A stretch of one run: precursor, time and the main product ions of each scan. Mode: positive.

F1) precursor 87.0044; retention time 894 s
mz,intensity
74.931,17
80.011,15
87.004,100

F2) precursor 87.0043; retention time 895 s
mz,intensity
86.004,40
86.058,13
87.004,100
87.044,11
87.061,17

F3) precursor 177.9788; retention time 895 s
mz,intensity
91.956,22
114.955,45
114.972,89
115.975,29
125.963,40
132.995,25
135.926,32
138.984,26
146.961,23
147.964,24
150.020,34
151.005,25
153.957,65
154.958,35
154.980,28
155.976,58
158.960,31
159.983,32
160.965,24
162.974,65
164.986,47
177.977,100

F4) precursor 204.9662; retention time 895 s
mz,intensity
113.966,24
118.942,28
119.945,13
136.949,22
142.973,12
148.949,20
149.986,12
150.976,12
158.986,14
159.967,27
160.005,13
163.003,15
163.939,25
172.976,17
178.133,18
178.998,14
181.953,100
183.956,14
186.958,37
193.980,15
194.909,19
204.967,35

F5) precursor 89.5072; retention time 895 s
mz,intensity
77.998,3
86.006,8
87.004,100

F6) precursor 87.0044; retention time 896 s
mz,intensity
77.002,23
80.007,23
85.008,29
87.004,100

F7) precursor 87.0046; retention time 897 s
mz,intensity
74.940,1
77.999,5
81.938,2
83.938,3
84.964,2
87.005,100

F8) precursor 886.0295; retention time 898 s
mz,intensity
154.998,10
212.914,10
230.932,9
234.964,9
247.004,9
254.969,11
257.023,13
279.933,9
356.923,11
370.975,9
391.938,11
409.222,9
431.946,11
503.951,12
540.076,14
579.952,11
675.971,9
711.957,9
711.995,9
784.672,13
843.980,100
886.025,32

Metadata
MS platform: maXis
Sample: run type: blank
Data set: CalTech murine model autism study
Tags: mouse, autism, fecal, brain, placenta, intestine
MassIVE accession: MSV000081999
